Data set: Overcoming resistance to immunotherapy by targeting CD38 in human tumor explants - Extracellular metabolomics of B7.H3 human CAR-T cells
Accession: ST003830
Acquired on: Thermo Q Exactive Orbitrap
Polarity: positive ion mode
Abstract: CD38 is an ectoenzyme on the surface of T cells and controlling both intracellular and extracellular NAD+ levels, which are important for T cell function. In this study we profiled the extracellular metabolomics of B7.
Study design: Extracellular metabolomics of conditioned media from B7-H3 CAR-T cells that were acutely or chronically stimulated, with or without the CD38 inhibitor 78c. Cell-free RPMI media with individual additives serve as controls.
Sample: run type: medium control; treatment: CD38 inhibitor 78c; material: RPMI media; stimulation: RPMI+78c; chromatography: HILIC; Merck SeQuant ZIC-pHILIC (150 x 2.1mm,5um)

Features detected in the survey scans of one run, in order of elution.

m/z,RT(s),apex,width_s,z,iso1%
146.060,143,4.8e5,13,-,-
241.118,143,4.5e5,32,-,-
117.102,143,4.4e5,10,-,-
158.060,143,3.3e5,22,-,-
267.145,144,3.3e6,21,1,14
139.087,144,1.5e6,15,-,-
208.108,144,1.1e6,24,-,-
138.079,144,9.9e5,13,-,-
384.129,144,8.0e5,21,-,-
109.101,144,5.8e5,54,-,-
167.088,144,5.1e5,13,-,-
258.080,144,3.9e5,38,-,-
179.082,144,3.7e5,47,-,-
132.102,145,2.0e6,51,-,-
283.030,145,9.3e5,22,-,-
167.074,145,6.4e5,20,-,-
171.065,145,6.1e5,14,-,-
173.129,145,4.9e5,20,-,-
121.076,146,1.9e6,15,-,-
182.093,146,1.6e6,15,-,-
201.076,146,9.6e5,13,-,-
208.097,146,7.8e5,34,-,-
214.107,146,7.8e5,20,-,-
177.066,146,5.3e5,23,-,-
124.043,146,4.4e5,12,-,-
271.056,148,5.1e5,20,-,-
123.092,148,3.6e5,15,-,-
124.076,149,1.2e6,13,-,-
199.071,149,9.7e5,28,-,-
203.103,149,5.5e5,19,-,-
142.050,149,5.4e5,12,-,-
168.079,149,5.3e5,12,-,-
120.068,149,5.1e5,14,-,-
98.071,150,1.8e6,7,-,-
160.076,150,1.6e6,14,1,13
73.076,150,1.5e6,7,-,-
264.108,150,1.1e6,22,-,-
136.063,150,1.0e6,13,-,-
101.071,150,1.0e6,6,-,-
140.082,150,9.3e5,6,-,-
137.082,150,8.0e5,13,-,-
85.040,150,6.8e5,14,-,-
220.082,150,5.8e5,15,-,-
184.097,150,5.7e5,31,-,-
109.076,150,5.4e5,46,-,-
238.119,150,4.7e5,29,-,-
267.098,150,4.3e5,47,-,-
153.035,150,3.7e5,9,-,-
198.053,151,2.5e6,12,-,-
285.108,151,5.5e5,27,-,-
222.053,152,2.2e6,12,-,-
155.107,152,5.3e5,135,-,-
222.040,152,3.7e5,17,-,-
236.103,153,8.1e5,28,-,-
257.063,153,3.9e5,15,-,-
304.139,153,3.8e5,23,-,-
300.108,153,3.3e5,20,-,-
197.092,155,2.1e6,36,1,11
138.066,155,1.4e6,13,-,-
138.091,155,8.2e5,13,-,-
186.096,155,8.2e5,29,-,-
156.138,155,7.2e5,23,-,-
126.055,155,6.8e5,17,-,-
295.092,155,5.7e5,21,-,-
243.106,155,4.9e5,16,-,-
277.082,155,3.9e5,17,-,-
257.150,155,3.8e5,62,-,-
157.072,155,3.7e5,20,-,-
228.087,156,1.2e6,31,-,-
182.081,156,8.9e5,15,-,-
175.087,156,7.0e5,14,-,-
247.108,157,6.5e5,20,-,-
243.088,157,5.7e5,19,-,-
169.076,157,5.6e5,14,-,-
271.042,157,4.9e5,13,-,-
317.074,157,4.7e5,17,-,-
218.103,157,3.2e5,26,-,-
116.017,159,9.2e5,10,-,-
113.035,159,6.1e5,10,-,-
127.050,160,2.1e6,12,-,-
100.076,160,1.7e6,28,-,-
98.071,160,1.5e6,5,-,-
89.060,160,1.5e6,13,-,-
73.076,160,1.5e6,6,-,-
173.078,160,1.4e6,14,-,-
130.086,160,1.3e6,19,-,-
260.186,160,1.3e6,31,-,-
147.055,160,9.3e5,13,-,-
155.118,160,8.6e5,17,-,-
182.045,160,7.4e5,22,-,-
95.060,160,7.4e5,13,-,-
101.071,160,7.0e5,3,-,-
137.082,160,6.5e5,3,-,-
110.060,160,5.7e5,17,-,-
125.082,160,5.3e5,12,-,-
117.066,160,4.2e5,12,-,-
230.066,160,3.9e5,14,-,-
87.055,160,3.3e5,14,-,-
218.139,160,3.2e5,43,-,-
206.139,162,3.2e5,14,-,-
76.039,164,2.0e6,24,-,-
256.082,164,1.2e6,13,-,-
323.106,164,1.0e6,26,-,-
112.076,164,3.4e5,41,-,-
202.108,165,2.2e6,27,1,9
146.045,165,1.2e6,10,-,-
251.103,165,7.5e5,54,-,-
188.128,165,5.9e5,34,-,-
266.114,166,1.5e6,22,1,13
153.066,166,1.2e6,22,-,-
205.097,166,6.4e5,16,-,-
198.076,166,5.7e5,27,-,-
184.084,166,5.5e5,13,-,-
131.082,166,5.0e5,16,-,-
210.076,166,4.6e5,22,-,-
216.063,166,3.3e5,21,-,-
206.103,166,3.2e5,14,-,-
170.045,167,2.8e6,19,-,-
214.071,167,2.7e6,15,1,9
537.152,167,8.0e5,46,1,33
139.050,167,7.7e5,37,-,-
157.170,167,7.1e5,50,-,-
112.112,167,5.4e5,68,-,-
283.092,167,5.0e5,16,-,-
185.129,167,4.7e5,38,-,-
149.023,168,1.1e6,149,-,-
250.092,168,4.1e5,16,-,-
399.220,168,3.5e5,35,-,-
181.108,170,1.5e6,20,-,-
206.066,170,1.3e6,13,-,-
157.050,170,4.9e5,13,-,-
188.055,171,2.1e6,14,-,-
187.060,171,1.3e6,19,-,-
161.071,171,9.2e5,14,-,-
228.048,171,8.7e5,15,-,-
170.101,171,5.4e5,21,-,-
476.092,172,6.2e5,19,-,-
235.108,172,3.8e5,21,-,-
289.090,172,3.6e5,22,-,-
102.091,172,3.6e5,19,-,-
110.024,172,3.6e5,24,-,-
338.342,172,3.5e5,47,-,-
202.180,173,3.5e6,19,-,-
195.077,173,3.1e6,13,1,9
232.082,173,2.1e6,13,1,11
138.055,173,1.5e6,23,-,-
152.082,173,8.5e5,20,-,-
162.103,173,8.5e5,16,-,-
244.082,173,6.6e5,22,-,-
279.091,173,6.0e5,16,-,-
280.102,173,5.9e5,30,-,-
130.050,173,4.9e5,14,-,-
84.044,173,4.8e5,67,-,-
262.092,173,4.3e5,35,-,-
277.064,173,4.1e5,31,-,-
254.063,173,3.6e5,13,-,-
143.045,173,3.6e5,13,-,-
110.071,174,2.4e6,12,-,-
225.087,174,1.6e6,20,1,14
166.092,174,8.0e5,12,-,-
262.129,174,4.1e5,24,-,-
217.071,174,3.3e5,16,-,-
201.124,175,1.1e6,25,-,-
107.060,175,6.3e5,52,-,-
252.108,175,4.6e5,15,-,-
227.066,177,2.7e6,22,1,13
288.087,177,2.0e6,19,-,-
123.049,177,1.8e6,14,-,-
158.118,177,1.7e6,15,1,10
268.129,177,1.2e6,45,-,-
127.055,177,1.1e6,9,-,-
273.108,177,1.0e6,17,-,-
235.119,177,6.5e5,21,-,-
289.118,177,6.0e5,22,-,-
125.035,177,3.3e5,14,-,-
244.118,177,3.3e5,20,-,-
124.052,178,3.3e6,5,-,-
146.060,178,3.2e6,10,1,11
157.061,178,2.8e6,14,-,-
74.060,178,1.9e6,12,-,-
226.107,178,1.3e6,32,-,-
231.098,178,9.3e5,15,-,-
242.223,178,7.6e5,54,-,-
237.135,178,6.5e5,17,-,-
168.138,178,6.0e5,93,-,-
146.980,178,5.9e5,45,-,-
295.140,178,5.1e5,53,-,-
297.154,178,5.1e5,23,-,-
108.068,178,4.9e5,10,-,-
244.095,178,4.8e5,21,-,-
272.186,178,4.7e5,15,-,-
202.144,178,4.6e5,28,-,-
268.108,178,4.3e5,9,-,-
89.071,178,4.2e5,8,-,-
203.184,178,4.1e5,20,-,-
229.272,178,4.1e5,30,-,-
242.066,178,3.9e5,18,-,-
159.077,178,3.7e5,12,-,-
331.140,178,3.3e5,32,-,-
166.061,178,3.2e5,13,-,-
79.041,178,3.2e5,8,-,-
123.050,179,3.4e6,13,-,-
112.087,179,2.4e6,5,-,-
120.066,179,2.3e6,6,-,-
73.076,179,1.7e6,6,-,-
98.071,179,1.5e6,6,-,-
123.018,179,1.3e6,8,-,-
101.071,179,1.2e6,5,-,-
123.047,179,9.1e5,10,-,-
115.087,179,4.9e5,15,-,-
123.040,179,4.7e5,7,-,-
163.098,179,3.9e5,10,-,-
140.071,180,3.8e5,41,-,-
166.086,180,3.6e5,69,-,-
180.066,181,2.7e6,22,-,-
314.181,181,1.2e6,39,-,-
80.049,181,7.1e5,10,-,-
180.077,181,5.7e5,14,-,-
120.048,181,4.6e5,14,-,-
157.035,181,4.5e5,10,-,-
264.134,181,4.0e5,20,-,-
80.021,181,3.3e5,9,-,-
228.269,182,2.5e6,30,-,-
116.071,182,8.8e5,27,-,-
224.030,182,3.8e5,17,-,-
174.055,184,2.3e6,16,1,14
164.082,184,1.5e6,16,-,-
427.133,184,3.6e5,14,-,-
119.061,185,2.5e6,12,-,-
118.065,185,1.6e6,23,1,9
123.019,185,1.5e6,12,-,-
123.040,185,7.9e5,10,-,-
139.098,185,7.1e5,16,-,-
168.090,185,6.6e5,14,-,-
123.064,185,6.0e5,10,-,-
123.071,185,6.0e5,9,-,-
123.069,185,4.8e5,10,-,-
123.067,185,3.4e5,12,-,-
105.034,186,2.1e6,21,1,14
201.087,186,2.0e6,22,1,11
141.102,186,2.0e6,12,-,-
123.093,186,1.3e6,12,-,-
176.118,186,8.9e5,17,-,-
199.108,186,8.7e5,40,-,-
213.123,186,5.5e5,54,-,-
123.045,186,5.0e5,14,-,-
179.074,186,4.5e5,16,-,-
288.108,186,4.3e5,16,-,-
435.151,186,4.2e5,22,-,-
181.061,186,4.1e5,13,-,-
181.069,186,3.9e5,17,-,-
285.087,186,3.4e5,16,-,-
315.112,186,3.3e5,28,-,-
220.108,187,2.0e6,18,1,12
330.166,187,1.1e6,22,-,-
228.098,187,1.0e6,15,-,-
211.071,187,9.8e5,23,-,-
290.069,187,8.5e5,16,-,-
169.061,187,7.4e5,16,-,-
162.058,187,6.0e5,15,-,-
171.149,187,4.3e5,95,-,-
283.122,187,4.2e5,44,-,-
312.051,187,3.3e5,9,-,-
338.098,187,3.2e5,40,-,-
97.040,188,1.8e6,8,-,-
264.108,188,1.5e6,22,-,-
97.076,188,1.2e6,10,-,-
248.113,188,8.8e5,21,-,-
150.058,188,7.4e5,12,-,-
160.087,188,3.8e5,17,-,-
115.050,188,3.3e5,27,-,-
282.120,189,6.7e5,17,-,-
205.097,192,9.2e5,15,-,-
355.082,192,9.1e5,15,-,-
377.045,192,4.9e5,13,-,-
273.090,192,3.6e5,8,-,-
160.061,193,2.5e6,24,-,-
168.066,193,2.0e6,16,1,10
246.097,193,1.6e6,18,-,-
144.982,193,1.3e6,27,-,-
234.097,193,1.2e6,28,-,-
399.027,193,1.0e6,20,-,-
528.202,193,8.7e5,32,1,30
218.066,193,8.0e5,12,-,-
322.140,193,8.0e5,17,-,-
238.107,193,7.7e5,18,-,-
319.129,193,5.9e5,15,-,-
256.129,193,5.8e5,22,-,-
166.092,193,5.7e5,13,-,-
166.105,193,5.2e5,14,-,-
206.085,193,4.1e5,24,-,-
199.054,193,4.0e5,22,-,-
125.107,193,3.2e5,27,-,-
245.113,194,3.3e6,16,1,13
297.108,194,1.5e6,25,-,-
313.103,194,1.5e6,16,1,18
253.082,194,1.1e6,12,-,-
235.060,194,9.5e5,12,-,-
150.055,194,7.2e5,13,-,-
296.060,194,6.8e5,10,-,-
340.114,194,5.9e5,24,-,-
261.021,194,5.1e5,8,-,-
450.170,194,4.7e5,32,-,-
218.083,194,4.7e5,13,-,-
276.144,194,4.3e5,32,-,-
203.139,194,4.3e5,16,-,-
393.019,194,4.2e5,12,-,-
284.113,194,3.9e5,14,-,-
184.084,194,3.3e5,22,-,-
269.150,194,3.2e5,22,-,-
156.066,195,3.2e6,15,1,9
188.080,195,6.2e5,27,-,-
198.076,195,5.4e5,60,-,-
339.130,195,4.2e5,22,-,-
126.066,196,1.8e6,19,-,-
216.050,196,9.6e5,13,-,-
230.102,196,9.0e5,17,-,-
130.086,196,5.3e5,21,-,-
272.113,196,4.7e5,17,-,-
142.123,196,4.0e5,32,-,-
206.049,196,3.6e5,20,-,-
148.087,197,9.3e5,14,-,-
257.113,197,6.5e5,31,-,-
228.123,197,3.3e5,73,-,-
178.071,197,3.2e5,28,-,-
172.060,199,1.3e6,16,-,-
253.128,199,1.2e6,25,1,13
266.139,199,1.1e6,20,-,-
270.155,199,7.7e5,27,-,-
302.123,199,6.5e5,23,-,-
164.067,199,3.5e5,19,-,-
197.103,200,2.2e6,14,1,7
290.102,200,1.3e6,24,-,-
165.066,200,1.2e6,22,-,-
140.071,200,1.1e6,13,-,-
172.097,200,7.2e5,21,-,-
246.134,201,9.7e5,37,-,-
280.129,201,7.8e5,25,-,-
196.108,201,6.6e5,30,-,-
212.056,201,5.3e5,16,-,-
259.129,201,3.6e5,36,-,-
287.124,202,4.0e5,27,-,-
194.093,203,9.6e5,21,-,-
301.103,203,8.0e5,26,-,-
244.154,203,7.6e5,21,-,-
170.045,203,7.2e5,22,-,-
255.098,203,5.0e5,28,-,-
239.066,203,4.2e5,26,-,-
265.129,203,4.1e5,50,-,-
214.119,203,3.5e5,30,-,-
88.076,204,2.8e6,19,-,-
266.102,204,1.2e6,22,1,18
288.119,204,6.5e5,19,-,-
217.071,204,6.5e5,17,-,-
185.056,204,6.1e5,13,-,-
154.086,204,5.0e5,34,-,-
327.098,204,3.9e5,22,-,-
245.149,204,3.6e5,65,-,-
303.071,205,3.6e5,16,-,-
112.087,207,3.1e6,6,-,-
97.076,207,1.4e6,6,-,-
110.071,207,1.3e6,6,-,-
139.087,207,1.2e6,16,-,-
154.098,207,1.1e6,6,-,-
117.066,207,9.5e5,10,-,-
158.093,207,9.4e5,10,-,-
151.098,207,9.3e5,14,-,-
137.082,207,9.0e5,6,-,-
185.083,207,8.6e5,10,-,-
128.082,207,8.1e5,21,-,-
115.087,207,7.2e5,9,-,-
277.016,207,5.9e5,12,-,-
193.108,207,5.3e5,7,-,-
271.064,207,4.5e5,13,-,-
149.082,207,4.4e5,14,-,-
368.138,207,3.7e5,27,-,-
165.114,207,3.7e5,25,-,-
438.152,207,3.6e5,24,-,-
100.039,207,3.3e5,24,-,-
326.125,208,2.6e6,9,1,12
232.082,208,2.0e6,21,1,10
272.060,208,1.8e6,12,-,-
158.118,208,1.3e6,27,-,-
216.069,208,9.5e5,22,-,-
430.099,208,8.6e5,7,-,-
128.954,208,6.6e5,60,-,-
325.129,208,6.0e5,9,-,-
205.127,208,5.2e5,21,-,-
255.034,208,4.8e5,12,-,-
185.080,208,4.3e5,9,-,-
163.098,208,4.1e5,26,-,-
286.140,208,4.0e5,26,-,-
429.103,208,4.0e5,9,-,-
152.093,208,3.9e5,120,-,-
309.099,208,3.7e5,10,-,-
221.103,209,1.7e6,16,1,11
121.076,209,1.3e6,24,-,-
153.066,209,1.2e6,36,-,-
342.134,209,1.1e6,8,-,-
274.092,209,8.1e5,19,-,-
